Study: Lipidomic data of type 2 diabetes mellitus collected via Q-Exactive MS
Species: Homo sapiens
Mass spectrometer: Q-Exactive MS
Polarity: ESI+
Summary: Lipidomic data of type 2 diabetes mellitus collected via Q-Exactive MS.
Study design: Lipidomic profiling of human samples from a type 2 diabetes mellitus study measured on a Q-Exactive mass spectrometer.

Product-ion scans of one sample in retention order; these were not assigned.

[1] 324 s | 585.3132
+++ above 30% of base peak: [116.9681, 195.0360]
++ 5-30%: [299.1390]

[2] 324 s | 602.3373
+++ above 30% of base peak: [81.0191, 217.0177, 221.1748, 250.1776, 266.1722]
++ 5-30%: [92.0231, 94.0268, 184.0731, 249.1707, 362.3010, 406.2916, 408.3090]
+ below 5%: [232.7517]

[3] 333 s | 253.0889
+++ above 30% of base peak: [59.0612, 108.9268, 116.9681, 195.0360]
++ 5-30%: [126.9371, 132.9626, 168.9840]
+ below 5%: [150.9558]

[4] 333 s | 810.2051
+++ above 30% of base peak: [557.1625, 616.1761]
++ 5-30%: [184.0733, 498.1505, 617.1793]

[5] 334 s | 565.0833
+++ above 30% of base peak: [116.9681, 195.0360, 371.0539]
++ 5-30%: [89.0602, 268.9496, 310.9967, 329.0073]
+ below 5%: [118.9839]

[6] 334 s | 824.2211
+++ above 30% of base peak: [630.1924]
++ 5-30%: [498.1526, 557.1641, 571.1817, 631.1927]
+ below 5%: [184.0732, 630.0969, 824.2133]

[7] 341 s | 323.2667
+++ above 30% of base peak: [83.0222, 240.2677, 323.2670]
++ 5-30%: [62.9825, 92.0198, 263.2340, 282.2800]

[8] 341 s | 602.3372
+++ above 30% of base peak: [81.0191, 217.0178, 221.1746, 250.1773]
++ 5-30%: [94.0267, 104.1074, 184.0734, 206.1518, 220.1676, 222.1798, 266.1725, 362.3028]
+ below 5%: [92.0207, 178.1199]

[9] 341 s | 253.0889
+++ above 30% of base peak: [59.0612, 116.9681, 195.0359]
++ 5-30%: [108.9268, 168.9837]

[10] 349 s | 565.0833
+++ above 30% of base peak: [116.9681, 195.0359, 371.0538]
++ 5-30%: [89.0602, 268.9495, 310.9965, 329.0060]
+ below 5%: [133.0858, 370.4328]

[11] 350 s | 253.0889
+++ above 30% of base peak: [59.0612, 116.9682, 195.0361]
++ 5-30%: [108.9268, 132.9631, 168.9839]
+ below 5%: [126.9370, 150.9555]

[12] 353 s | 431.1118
+++ above 30% of base peak: [116.9682, 195.0361, 237.0829]
++ 5-30%: [92.0196, 297.2782]
+ below 5%: [134.9787]

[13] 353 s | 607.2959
+++ above 30% of base peak: [217.0181, 413.2659]
++ 5-30%: [89.0601, 92.0198, 370.4343, 414.2700]
+ below 5%: [133.0854, 195.0358, 218.0207, 301.1422]

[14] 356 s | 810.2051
+++ above 30% of base peak: [557.1630, 616.1757]
++ 5-30%: [184.0733, 498.1490, 617.1777]

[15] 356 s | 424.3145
+++ above 30% of base peak: [333.2873, 424.3143]
++ 5-30%: [114.0161, 364.2831]
+ below 5%: [89.0606, 90.9773, 92.0195, 92.0245, 112.0481, 146.0172, 149.0228, 334.2902]

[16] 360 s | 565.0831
+++ above 30% of base peak: [116.9681, 195.0358, 371.0537]
++ 5-30%: [89.0601, 268.9489, 310.9966, 329.0067]
+ below 5%: [159.0145, 372.0558]

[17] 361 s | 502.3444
+++ above 30% of base peak: [345.1609, 401.2235, 457.2861]
++ 5-30%: [289.0985, 402.2268, 458.2899, 502.3440]

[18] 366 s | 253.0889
+++ above 30% of base peak: [59.0611, 116.9681, 195.0359]
++ 5-30%: [108.9268, 126.9373, 132.9630, 168.9837]

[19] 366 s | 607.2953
+++ above 30% of base peak: [217.0179, 413.2658]
++ 5-30%: [89.0602, 218.0218, 414.2690, 590.3848]
+ below 5%: [133.0860, 301.1420, 328.1589]

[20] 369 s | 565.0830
+++ above 30% of base peak: [116.9681, 195.0359, 371.0539]
++ 5-30%: [89.0602, 268.9498, 310.9964, 329.0064]
+ below 5%: [118.9837]

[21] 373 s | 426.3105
+++ above 30% of base peak: [390.3336, 426.3107]
++ 5-30%: [376.3179, 391.3362]

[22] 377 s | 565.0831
+++ above 30% of base peak: [116.9681, 195.0360, 371.0538]
++ 5-30%: [89.0602, 268.9492, 310.9963, 329.0067]
+ below 5%: [159.0148]

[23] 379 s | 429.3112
+++ above 30% of base peak: [390.3339, 391.3374]
++ 5-30%: [165.0909, 376.3181, 377.3218, 392.3403, 429.3109]

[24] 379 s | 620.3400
+++ above 30% of base peak: [390.3337, 426.3102]
++ 5-30%: [217.0178, 376.3166, 391.3390, 427.3122]

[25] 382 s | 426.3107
+++ above 30% of base peak: [390.3338, 426.3105]
++ 5-30%: [376.3185, 391.3371]

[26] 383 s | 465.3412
+++ above 30% of base peak: [59.0611, 60.0815, 465.3399]
++ 5-30%: [107.0217, 167.0536, 336.3264, 405.3065]
+ below 5%: [60.0562, 368.3516, 406.3196]

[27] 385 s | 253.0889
+++ above 30% of base peak: [59.0612, 108.9268, 116.9682, 195.0360]
++ 5-30%: [126.9372, 132.9628, 168.9837]
+ below 5%: [150.9561]

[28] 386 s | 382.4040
+++ above 30% of base peak: [58.0659, 324.3623, 382.4023]
++ 5-30%: [325.3642]

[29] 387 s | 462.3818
+++ above 30% of base peak: [59.0612]
++ 5-30%: [60.0815, 92.0226]

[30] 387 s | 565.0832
+++ above 30% of base peak: [116.9681, 195.0360, 371.0540]
++ 5-30%: [89.0603, 268.9497, 310.9965, 329.0070]
+ below 5%: [118.9837]

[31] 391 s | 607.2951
+++ above 30% of base peak: [217.0177, 413.2654]
++ 5-30%: [89.0601, 92.0201]
+ below 5%: [133.0857, 195.0362, 218.0208, 414.2660]

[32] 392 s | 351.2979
+++ above 30% of base peak: [83.0221, 324.1504, 351.2982]
++ 5-30%: [123.0241, 133.1041, 138.0712, 150.0714, 171.1198, 179.0976, 191.0975, 253.1137, 268.2988, 281.1322, 291.2652]

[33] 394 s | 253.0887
+++ above 30% of base peak: [59.0612, 108.9268, 116.9681, 195.0360]
++ 5-30%: [126.9374, 132.9629, 168.9838]
+ below 5%: [92.0215, 150.9555]

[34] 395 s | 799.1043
+++ above 30% of base peak: [217.0176, 411.0463]
++ 5-30%: [86.0968, 92.0206, 184.0733]

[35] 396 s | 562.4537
+++ above 30% of base peak: [116.9681, 195.0358, 237.0825, 326.3775]
++ 5-30%: [134.9788, 368.4243]
+ below 5%: [152.9888]

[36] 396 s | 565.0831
+++ above 30% of base peak: [116.9681, 195.0359, 371.0539]
++ 5-30%: [89.0602, 268.9495, 310.9970, 329.0062]
+ below 5%: [133.0861]

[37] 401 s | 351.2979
+++ above 30% of base peak: [83.0221, 324.1504, 351.2972]
++ 5-30%: [83.0609, 109.0452, 123.0240, 133.1036, 138.0714, 148.0555, 150.0720, 179.0977, 191.0974, 212.0873, 253.1132, 266.1083, 268.2994, 281.1334, 291.2660]
+ below 5%: [69.0706, 171.1194]

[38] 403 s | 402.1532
+++ above 30% of base peak: [374.1469]
++ 5-30%: [70.0532, 83.0608, 173.0207, 198.0521, 200.0683, 241.0942, 257.0893, 375.1488, 402.1538]
+ below 5%: [188.0676, 212.0686, 262.0836]

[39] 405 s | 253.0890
+++ above 30% of base peak: [59.0612, 116.9681, 195.0360]
++ 5-30%: [108.9267, 168.9839]
+ below 5%: [132.9630]

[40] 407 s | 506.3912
+++ above 30% of base peak: [116.9681, 195.0359]
++ 5-30%: [59.0611, 312.3612]

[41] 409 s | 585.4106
+++ above 30% of base peak: [116.9681, 195.0359, 361.2325, 585.4116]
++ 5-30%: [59.0611, 217.0183, 391.3277]
+ below 5%: [92.0220, 362.2348]

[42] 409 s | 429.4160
+++ above 30% of base peak: [59.0612]
++ 5-30%: [58.0659, 116.9682, 195.0362, 352.3927, 371.0533, 429.4129]

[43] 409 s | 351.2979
+++ above 30% of base peak: [83.0221, 351.2975]
++ 5-30%: [291.2657, 324.1505]
+ below 5%: [268.3001]

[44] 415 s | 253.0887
+++ above 30% of base peak: [59.0612, 116.9681, 195.0360]
++ 5-30%: [108.9267, 132.9628, 168.9837]

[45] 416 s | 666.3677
+++ above 30% of base peak: [621.3098]
++ 5-30%: [57.0707, 147.1166, 223.0514, 244.9971, 271.2048, 279.1140, 433.1528, 453.1214, 509.1840, 565.2471, 622.3126, 666.3682]
+ below 5%: [69.0352, 215.1425, 335.1768]

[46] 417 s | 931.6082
+++ above 30% of base peak: [223.0515, 268.2994, 621.3098]
++ 5-30%: [147.1167, 215.1429, 241.0619, 271.2051, 279.1141, 311.3053, 335.1769, 433.1536, 453.1230, 509.1852, 565.2471, 622.3132]
+ below 5%: [69.0352, 244.9971]

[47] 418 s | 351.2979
+++ above 30% of base peak: [83.0221, 351.2976]
++ 5-30%: [291.2655, 324.1502]

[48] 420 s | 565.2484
+++ above 30% of base peak: [57.0707, 116.9682, 195.0361, 223.0516, 279.1144, 371.0541, 509.1850, 565.2482]
++ 5-30%: [89.0601, 133.0861, 141.0698, 147.0204, 147.1167, 159.0800, 175.0152, 215.1425, 241.0615, 271.2046, 335.1763, 397.0599, 453.1213, 510.1876]

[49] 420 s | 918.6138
+++ above 30% of base peak: [298.3109, 621.3101]
++ 5-30%: [83.0496, 92.0219, 147.1165, 223.0517, 244.9979, 279.1135, 298.3459, 299.3135, 433.1536, 453.1223, 509.1835, 622.3147]
+ below 5%: [565.2467]

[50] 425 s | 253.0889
+++ above 30% of base peak: [59.0611, 108.9267, 116.9681, 195.0360]
++ 5-30%: [126.9369, 132.9630, 168.9838]
+ below 5%: [150.9557, 193.0021]

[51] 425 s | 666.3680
+++ above 30% of base peak: [621.3101]
++ 5-30%: [57.0707, 147.1165, 215.1429, 223.0517, 244.9966, 271.2051, 279.1146, 433.1539, 453.1228, 509.1848, 565.2453, 622.3126, 666.3683]
+ below 5%: [69.0353, 83.0497, 335.1756]

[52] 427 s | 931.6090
+++ above 30% of base peak: [223.0509, 268.2990, 621.3098]
++ 5-30%: [92.0195, 147.1167, 279.1140, 311.3053, 321.0297, 433.1548, 453.1206, 509.1850, 622.3089]
+ below 5%: [215.1432, 220.9787, 241.0629, 271.2049, 297.1225, 519.0846]

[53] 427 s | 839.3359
+++ above 30% of base peak: [217.0177, 645.3073]
++ 5-30%: [646.3112]
+ below 5%: [165.0312, 353.1878]

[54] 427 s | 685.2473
+++ above 30% of base peak: [645.3065, 685.2471]
++ 5-30%: [317.0361, 333.0669, 351.0783, 643.2916, 644.2981]
+ below 5%: [59.0612, 83.0496, 117.0105, 165.0311, 271.0765, 315.0560, 369.0668, 399.0790]

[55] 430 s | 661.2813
+++ above 30% of base peak: [661.2873]
++ 5-30%: [92.0194]
+ below 5%: [52.9395, 59.0612, 178.1456, 332.9219, 344.6805]

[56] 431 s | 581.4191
+++ above 30% of base peak: [326.1625, 564.3922]
++ 5-30%: [57.0706, 59.0611, 242.1059, 243.0887, 252.0888, 565.3934]
+ below 5%: [159.0315]

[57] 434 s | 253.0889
+++ above 30% of base peak: [59.0612, 108.9268, 116.9681, 195.0359]
++ 5-30%: [126.9372, 132.9629, 168.9839]
+ below 5%: [211.0308]

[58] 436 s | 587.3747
+++ above 30% of base peak: [195.0360, 217.0179]
++ 5-30%: [116.9681, 196.0397, 393.0354, 393.3450]

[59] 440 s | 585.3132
+++ above 30% of base peak: [116.9682, 195.0361]
++ 5-30%: [58.0660, 140.1432, 472.4145]

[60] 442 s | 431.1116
+++ above 30% of base peak: [116.9681, 195.0359, 237.0828]
++ 5-30%: [58.0659, 59.0611, 134.9787, 268.2987, 358.3090]
+ below 5%: [92.0201]

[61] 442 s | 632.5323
+++ above 30% of base peak: [396.4561]
++ 5-30%: [116.9682, 195.0362, 237.0828, 397.4602]

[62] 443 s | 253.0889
+++ above 30% of base peak: [59.0612, 108.9268, 116.9682, 195.0360]
++ 5-30%: [126.9371, 132.9626, 168.9841]

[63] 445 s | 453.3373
+++ above 30% of base peak: [413.2657]
++ 5-30%: [89.0601, 92.0229, 301.1406]
+ below 5%: [259.0652]
